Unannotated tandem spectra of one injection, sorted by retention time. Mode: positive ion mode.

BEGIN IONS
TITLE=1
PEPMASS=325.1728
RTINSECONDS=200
124.074 2
126.088 3
131.076 2
136.075 48
137.069 3
140.076 2
144.036 2
153.069 2
158.063 3
164.071 100
165.072 12
166.050 2
167.077 2
178.051 2
182.041 2
182.080 18
205.074 2
213.063 2
233.041 4
234.063 2
237.158 2
251.047 5
278.134 3
288.200 2
292.159 3
308.139 2
309.167 3
323.179 2
END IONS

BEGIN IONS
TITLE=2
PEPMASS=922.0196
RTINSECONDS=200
115.041 5
115.089 6
129.092 6
141.097 6
173.057 5
187.120 6
201.103 6
213.127 9
216.094 5
228.290 5
237.123 9
240.097 6
257.151 5
262.112 6
274.100 9
280.164 5
300.129 5
326.159 5
339.087 5
344.142 8
347.147 9
364.148 5
383.110 5
401.174 5
453.169 5
457.002 6
484.986 5
555.294 5
566.241 5
613.185 5
701.929 5
741.425 6
888.752 5
901.874 5
920.373 7
922.018 100
END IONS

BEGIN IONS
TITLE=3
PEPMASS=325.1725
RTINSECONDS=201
122.099 3
126.089 3
136.015 3
136.076 59
137.066 3
137.077 4
148.072 3
151.083 2
152.059 2
164.070 100
165.073 8
180.072 3
182.080 12
215.028 2
217.094 2
221.117 2
223.124 3
228.087 2
229.102 3
233.035 2
263.134 4
278.134 3
323.192 2
END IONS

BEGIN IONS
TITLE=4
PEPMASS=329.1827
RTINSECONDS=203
104.057 3
126.063 2
144.079 3
144.098 3
148.046 2
149.086 3
153.069 4
158.056 3
168.058 2
168.095 3
173.095 3
176.070 2
180.059 3
181.101 4
182.074 2
184.033 2
197.114 2
202.087 2
203.074 3
212.104 3
214.109 20
215.043 3
215.120 72
216.119 14
227.114 3
229.100 3
233.034 4
234.035 2
243.102 4
243.153 3
251.044 3
289.155 3
312.250 3
327.066 4
327.165 4
329.185 100
END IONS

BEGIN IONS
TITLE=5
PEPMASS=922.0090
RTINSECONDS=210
115.089 4
120.072 9
129.101 7
148.077 4
178.092 6
198.078 4
207.109 4
219.070 4
221.135 5
226.164 6
230.148 4
243.116 4
258.141 4
263.108 4
284.178 5
306.140 4
310.176 6
328.219 4
331.146 6
334.116 4
344.147 4
356.155 5
377.182 4
392.152 4
473.132 4
503.173 4
531.362 4
572.316 4
575.207 4
703.823 4
725.886 4
738.038 4
756.219 4
878.907 4
917.525 4
922.011 100
END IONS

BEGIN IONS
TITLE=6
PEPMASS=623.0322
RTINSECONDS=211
120.079 3
125.990 3
129.103 4
204.978 4
247.930 4
269.937 4
274.935 4
287.947 4
289.944 9
290.931 4
311.947 4
329.959 5
331.949 15
333.953 3
349.959 4
351.959 11
352.944 4
353.958 5
354.940 3
373.957 3
391.973 3
393.971 20
395.963 5
413.973 15
415.971 16
455.990 17
457.984 4
475.993 26
477.989 39
478.987 4
540.004 100
541.008 14
558.017 32
559.026 4
602.029 4
623.034 79
END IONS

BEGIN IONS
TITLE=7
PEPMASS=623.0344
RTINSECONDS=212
125.992 4
204.972 4
269.934 5
287.944 4
289.942 9
291.941 5
329.954 5
331.953 13
351.960 7
353.958 4
373.966 6
393.968 28
395.961 6
413.972 16
415.973 17
455.989 17
457.978 7
475.994 27
477.990 43
478.984 5
539.901 6
540.005 100
541.011 9
557.924 3
558.015 36
559.013 7
623.031 100
END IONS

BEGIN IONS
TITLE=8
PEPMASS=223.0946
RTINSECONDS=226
107.080 28
109.059 16
110.049 14
116.050 14
120.038 14
124.964 15
125.015 90
132.067 14
136.089 22
151.126 13
153.081 18
154.077 14
162.054 64
167.089 14
176.104 14
177.135 25
177.979 13
178.075 20
182.080 24
191.983 17
193.141 13
207.053 21
223.092 100
END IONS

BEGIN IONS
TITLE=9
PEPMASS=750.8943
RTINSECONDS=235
120.079 7
131.116 10
136.065 6
183.113 9
201.124 21
203.063 9
215.140 24
217.080 11
229.114 7
243.134 31
256.128 11
288.151 7
312.158 8
316.147 18
330.161 10
358.158 100
359.162 16
369.215 12
413.262 9
443.219 11
443.254 21
444.256 8
445.199 8
455.218 7
471.242 43
472.248 18
514.219 11
532.225 8
567.270 13
568.293 7
585.279 7
611.344 9
645.305 10
698.383 7
726.358 12
727.355 6
END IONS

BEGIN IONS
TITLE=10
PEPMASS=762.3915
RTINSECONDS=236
120.081 17
129.108 10
199.104 11
201.119 21
215.141 29
217.077 15
243.100 12
243.135 44
244.134 17
261.090 76
316.147 12
333.179 12
334.145 23
344.065 15
344.125 58
345.135 13
358.157 100
359.167 20
362.140 78
363.133 18
367.218 20
368.199 10
398.249 10
415.283 15
429.214 19
443.256 20
444.249 16
457.214 47
471.223 20
472.216 12
475.219 17
476.232 18
528.360 25
532.232 22
533.244 15
643.400 15
END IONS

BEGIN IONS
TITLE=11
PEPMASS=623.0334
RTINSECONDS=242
125.987 3
269.935 4
287.945 4
289.946 7
290.919 4
291.939 5
309.946 4
311.949 5
329.956 4
331.955 13
333.952 3
349.964 3
351.958 9
352.937 4
353.957 6
373.958 3
393.970 20
395.972 5
411.975 3
413.974 15
415.973 13
416.949 3
455.986 21
456.996 3
457.986 8
475.994 22
477.988 36
478.992 5
496.005 3
540.006 100
541.009 12
558.019 32
559.026 5
623.032 89
END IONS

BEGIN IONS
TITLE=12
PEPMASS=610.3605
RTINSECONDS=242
129.096 6
150.093 10
159.075 6
168.100 40
169.070 5
169.119 5
173.093 6
184.073 8
189.014 7
201.095 6
221.109 10
227.122 5
231.065 6
242.154 6
245.004 5
248.097 5
254.117 6
271.132 8
271.177 5
293.150 6
293.188 9
294.182 8
322.123 6
343.151 5
350.155 6
368.102 5
413.266 21
467.250 7
471.283 5
477.257 5
485.251 9
492.329 5
506.233 5
521.278 6
529.143 5
610.363 100
END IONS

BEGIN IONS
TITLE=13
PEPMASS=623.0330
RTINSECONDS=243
269.937 5
287.943 4
289.943 4
290.932 4
291.940 6
309.954 3
311.951 4
329.963 4
331.954 12
333.948 5
351.957 12
352.947 4
353.957 7
373.962 4
393.972 24
395.971 4
411.987 4
413.975 17
414.972 3
415.972 14
455.988 21
457.984 8
475.994 24
477.987 38
478.979 6
495.999 3
540.006 100
541.003 10
558.019 36
559.008 3
623.033 89
END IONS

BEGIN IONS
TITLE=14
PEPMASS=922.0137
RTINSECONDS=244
114.059 5
120.082 12
129.101 9
130.048 5
155.083 5
171.107 6
201.081 5
201.129 7
204.141 4
226.098 5
226.129 6
227.103 6
228.123 5
230.119 6
244.159 5
248.067 5
254.147 5
258.146 5
301.143 6
302.142 5
326.167 6
341.187 8
355.117 5
369.127 5
382.198 6
395.205 5
409.192 5
413.260 5
429.223 5
436.266 5
455.165 5
471.212 4
500.232 7
654.360 5
732.365 5
922.014 100
END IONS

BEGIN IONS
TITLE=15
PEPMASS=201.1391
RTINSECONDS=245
111.055 2
117.052 2
118.062 4
120.036 2
127.051 2
131.082 4
132.076 6
143.065 6
155.057 3
157.072 3
158.083 71
159.089 67
160.099 9
169.097 2
170.067 2
171.093 6
176.986 2
184.099 2
185.084 2
185.110 3
186.118 3
201.139 100
END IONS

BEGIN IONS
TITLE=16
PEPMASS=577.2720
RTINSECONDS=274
142.939 19
144.921 6
184.057 5
190.168 5
211.068 6
225.082 6
250.266 5
251.084 5
268.116 6
288.213 6
315.147 5
381.315 5
391.238 5
459.082 5
548.203 5
575.205 10
575.275 8
577.277 100
END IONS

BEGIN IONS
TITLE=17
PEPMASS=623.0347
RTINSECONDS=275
125.989 5
245.933 3
247.933 3
269.932 5
274.932 4
287.950 5
289.945 9
290.925 6
291.937 5
311.949 4
329.962 4
331.952 15
333.944 4
349.954 4
351.959 8
352.943 4
353.954 5
373.962 6
391.978 3
393.972 29
395.971 6
411.979 4
413.977 18
414.963 4
415.972 11
455.989 20
457.987 6
475.994 30
477.990 38
478.986 5
540.006 100
541.010 11
557.935 4
558.018 38
559.018 4
623.032 89
END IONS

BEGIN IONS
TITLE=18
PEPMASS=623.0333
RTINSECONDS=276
125.991 4
204.975 6
245.938 5
247.931 4
269.926 4
274.930 4
287.949 5
289.945 10
290.930 6
291.938 6
311.947 5
329.956 4
331.953 15
332.934 4
333.950 5
349.964 4
351.963 10
352.943 8
373.949 4
391.975 5
393.970 25
395.965 4
413.977 17
415.971 15
416.965 4
455.986 20
457.983 9
475.993 26
476.999 5
477.989 42
478.990 6
540.007 100
541.008 11
558.016 36
559.016 5
623.034 84
END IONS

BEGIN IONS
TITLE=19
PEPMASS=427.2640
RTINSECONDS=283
137.130 4
162.059 3
175.111 4
180.109 5
186.163 3
189.127 4
317.163 3
336.847 3
344.204 3
357.251 4
361.299 3
406.259 3
425.254 4
427.268 100
END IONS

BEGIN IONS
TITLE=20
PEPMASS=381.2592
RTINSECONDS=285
149.136 6
153.066 4
171.088 4
181.090 5
191.101 5
202.121 4
223.137 5
240.157 5
293.150 4
321.208 4
359.245 4
366.271 5
379.209 8
379.246 18
381.259 100
END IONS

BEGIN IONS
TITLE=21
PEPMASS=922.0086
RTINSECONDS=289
131.112 4
134.979 4
155.112 4
173.052 4
196.012 3
222.126 4
228.142 5
301.136 10
339.194 4
363.092 4
413.252 3
433.263 4
440.273 4
490.212 4
540.264 4
543.260 4
545.191 4
590.260 4
675.380 3
884.411 4
909.187 5
922.013 100
END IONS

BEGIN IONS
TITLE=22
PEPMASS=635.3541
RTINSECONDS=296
150.041 2
155.011 3
159.093 2
168.036 2
171.015 3
175.028 3
177.060 3
189.015 9
245.075 32
246.076 2
247.080 4
275.080 2
301.104 6
301.142 22
302.114 5
354.026 2
362.133 2
393.137 2
411.204 3
413.262 100
414.193 2
414.264 27
415.239 3
415.279 5
416.274 3
431.273 3
440.977 2
454.285 2
457.329 2
459.303 3
459.344 3
476.328 2
512.154 2
575.254 3
578.272 3
632.371 3
END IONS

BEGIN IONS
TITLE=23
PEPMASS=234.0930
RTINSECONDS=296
105.022 5
107.051 6
147.084 5
151.024 10
177.035 4
177.079 5
178.030 10
178.125 4
180.035 6
189.935 5
190.023 6
191.039 77
192.042 10
204.043 31
205.055 32
206.063 7
216.046 6
219.063 8
234.094 100
END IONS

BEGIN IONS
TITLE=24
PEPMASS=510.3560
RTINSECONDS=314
107.088 4
109.098 3
139.114 3
145.040 3
166.076 3
174.010 4
199.150 3
211.112 3
232.174 4
233.146 6
234.132 4
249.043 3
260.171 3
278.196 4
289.188 4
299.236 4
301.139 5
302.142 3
337.131 3
342.162 3
395.287 4
413.277 14
429.301 3
431.296 4
431.334 4
448.155 3
491.231 3
494.198 3
507.208 5
507.341 4
508.342 5
510.354 100
END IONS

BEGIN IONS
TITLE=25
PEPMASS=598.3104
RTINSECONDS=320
120.070 3
161.140 7
177.168 4
184.084 5
189.169 5
190.168 4
190.954 3
229.197 4
401.338 3
413.268 5
423.322 4
439.263 3
441.329 9
465.276 7
465.307 10
519.241 12
520.244 8
537.213 4
537.257 21
538.255 10
539.265 3
555.202 21
555.266 100
556.274 30
557.267 11
558.247 3
573.161 4
573.279 45
574.278 22
575.218 4
575.262 4
578.239 4
591.285 29
592.285 12
593.290 4
596.147 3
END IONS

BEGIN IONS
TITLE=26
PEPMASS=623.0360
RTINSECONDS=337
125.990 4
269.933 5
274.925 4
287.949 5
289.942 9
290.931 4
291.939 6
309.946 5
311.954 3
329.953 6
331.958 13
333.948 6
349.967 4
351.964 10
353.958 8
371.972 5
373.965 4
391.981 5
393.969 28
395.973 4
411.977 4
413.974 17
415.971 14
455.940 4
455.990 24
457.984 9
475.993 22
477.989 44
478.984 3
496.002 3
540.006 100
541.013 11
558.014 37
558.988 4
602.030 3
623.034 90
END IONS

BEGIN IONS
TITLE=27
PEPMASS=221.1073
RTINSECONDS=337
121.069 3
121.098 3
125.013 4
129.065 3
140.033 3
142.077 3
143.056 15
147.119 3
149.022 45
162.064 5
177.057 4
180.085 5
181.082 4
221.107 100
END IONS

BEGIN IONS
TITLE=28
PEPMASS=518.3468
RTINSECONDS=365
95.077 3
104.108 14
107.087 6
109.102 4
119.059 3
125.001 9
133.102 4
135.003 5
135.119 6
137.126 3
147.112 5
149.132 5
161.128 7
163.151 5
175.032 4
184.008 3
184.072 100
185.131 4
187.150 3
189.162 3
201.158 4
203.174 10
204.181 4
215.178 12
229.193 5
242.193 3
243.217 5
289.148 9
301.145 6
339.278 4
367.335 6
383.223 5
465.295 22
466.249 5
466.292 3
466.324 6
END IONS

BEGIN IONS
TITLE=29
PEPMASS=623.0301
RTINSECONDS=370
135.004 4
245.928 4
248.982 4
287.943 4
289.945 7
290.930 7
291.942 6
329.956 4
331.949 12
349.957 4
351.958 14
353.953 6
371.975 4
373.963 6
393.972 27
395.967 5
411.977 4
413.977 15
415.976 17
416.961 4
434.976 4
455.989 20
457.989 6
458.980 3
475.998 18
477.988 49
478.983 7
540.006 100
541.003 13
558.021 30
559.006 4
623.029 82
END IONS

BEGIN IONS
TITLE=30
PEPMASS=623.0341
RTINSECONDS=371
125.991 6
204.975 4
246.922 4
269.940 6
274.928 4
287.944 7
289.946 10
290.925 5
291.927 4
309.954 7
311.949 5
329.954 4
331.957 15
333.950 6
351.961 10
352.952 6
353.958 4
354.949 4
373.952 4
391.974 5
393.966 21
395.944 4
395.969 3
413.978 14
415.971 17
455.985 19
457.982 8
475.994 23
477.989 39
478.973 4
478.989 4
540.005 100
541.017 10
558.014 30
559.013 5
623.034 88
END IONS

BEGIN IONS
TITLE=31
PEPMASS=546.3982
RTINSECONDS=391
104.048 7
104.109 21
121.062 35
133.086 19
147.077 24
149.094 11
155.050 5
163.071 7
165.088 22
166.098 7
177.110 9
184.073 35
191.108 6
193.121 8
209.118 25
221.139 11
245.183 6
247.204 100
248.201 15
273.223 8
291.229 65
292.230 17
315.163 6
315.187 6
335.225 5
335.264 5
341.304 8
342.310 8
345.236 7
359.199 8
403.236 14
404.241 6
461.273 8
487.276 13
488.279 10
529.377 9
END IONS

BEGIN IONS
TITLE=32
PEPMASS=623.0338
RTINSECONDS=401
125.992 5
247.931 8
265.011 7
269.936 9
283.019 18
287.941 6
289.945 7
290.930 5
291.942 4
309.947 5
311.943 5
331.953 11
341.247 4
341.305 16
349.964 5
351.952 11
353.959 5
373.955 7
393.967 24
395.955 4
413.920 4
413.980 14
415.971 17
443.251 10
455.987 20
457.984 8
461.257 5
475.997 22
477.990 43
478.977 7
539.855 4
540.006 100
541.011 11
558.019 33
559.007 6
623.032 88
END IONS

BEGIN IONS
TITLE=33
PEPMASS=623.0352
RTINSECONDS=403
125.991 5
135.002 4
184.071 4
265.007 5
269.930 5
283.013 5
287.943 5
289.944 9
290.925 5
309.951 4
322.273 5
331.958 11
333.950 4
341.302 11
349.966 7
351.964 6
353.961 7
371.955 4
373.961 7
393.969 25
413.977 16
415.970 15
433.981 4
443.256 9
455.989 16
457.993 10
475.991 22
477.990 38
478.966 4
478.999 6
496.010 6
540.007 100
540.996 11
558.017 34
559.037 5
623.035 93
END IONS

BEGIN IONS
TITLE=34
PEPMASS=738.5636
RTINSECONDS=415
184.075 32
185.071 9
189.020 7
301.138 33
325.186 5
345.244 7
348.114 4
348.189 4
348.287 39
349.297 8
351.275 4
367.073 4
392.194 4
406.146 4
413.266 100
414.204 11
414.262 28
421.186 4
424.241 4
448.898 4
461.156 4
555.357 4
END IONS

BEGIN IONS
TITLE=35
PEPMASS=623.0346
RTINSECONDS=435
247.931 6
269.934 4
274.934 4
287.942 5
289.948 5
290.925 4
291.935 8
292.919 4
309.960 4
325.203 8
329.953 5
331.956 14
333.935 4
349.972 4
351.958 8
353.954 5
371.963 4
373.953 4
393.972 25
413.974 19
415.965 17
416.968 5
455.988 26
457.962 5
475.993 21
477.987 36
478.995 3
540.007 90
541.008 13
557.938 4
558.017 26
559.017 4
623.031 100
END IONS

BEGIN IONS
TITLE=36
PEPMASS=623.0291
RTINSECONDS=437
125.987 5
191.960 5
204.975 5
268.982 6
269.934 9
287.946 7
289.943 11
291.934 6
307.956 5
309.954 5
329.961 4
331.957 16
333.947 8
349.953 6
351.957 15
352.940 5
371.979 5
391.980 4
393.967 26
395.970 10
413.974 24
415.920 6
415.964 17
416.962 6
455.922 4
455.993 23
457.981 6
475.987 38
476.996 4
477.988 48
478.992 6
540.008 100
540.985 10
541.019 13
558.011 36
623.030 77
END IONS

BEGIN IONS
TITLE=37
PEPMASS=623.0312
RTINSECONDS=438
185.952 7
204.979 4
269.941 5
274.928 7
287.939 5
288.932 5
289.944 8
290.923 6
291.937 10
309.953 5
311.944 4
331.952 18
333.949 5
351.964 18
353.956 7
371.944 4
373.967 6
391.973 7
393.966 22
395.972 6
413.975 18
414.963 6
415.973 14
433.982 6
455.904 5
455.990 17
457.949 5
457.978 9
475.994 35
477.991 47
478.984 7
540.005 100
541.003 19
558.018 38
559.010 5
623.033 100
END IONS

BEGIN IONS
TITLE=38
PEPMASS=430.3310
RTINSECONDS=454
107.055 7
120.081 100
121.083 25
149.016 8
149.060 5
150.063 7
166.088 46
167.087 6
200.975 5
389.247 6
427.331 8
428.311 6
428.341 10
END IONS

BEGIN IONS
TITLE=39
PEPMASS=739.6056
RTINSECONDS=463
107.087 4
134.987 8
146.981 5
147.133 6
181.034 5
184.072 48
185.059 7
226.946 6
349.076 5
349.271 9
350.268 5
351.211 7
367.972 5
374.970 4
381.295 100
382.302 24
413.269 17
413.319 5
414.259 12
423.346 4
737.500 5
END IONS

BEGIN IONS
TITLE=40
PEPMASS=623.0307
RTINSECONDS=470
182.967 5
245.936 6
274.928 6
289.938 11
290.921 10
291.937 14
292.917 7
309.948 8
331.956 15
333.945 6
349.964 7
351.939 6
351.964 11
352.948 6
353.948 10
373.960 6
393.970 27
395.960 9
413.981 14
414.982 6
415.974 23
416.955 7
455.984 16
457.980 7
475.943 6
475.990 33
477.000 10
477.988 52
478.993 7
493.998 6
539.885 6
540.009 100
541.012 13
558.015 41
559.007 6
623.033 95
END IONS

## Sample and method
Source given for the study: animalia
Acquired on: maXis
Preparation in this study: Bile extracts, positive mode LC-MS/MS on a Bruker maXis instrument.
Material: bile
Method: positive mode LC-MS/MS, maXis
Data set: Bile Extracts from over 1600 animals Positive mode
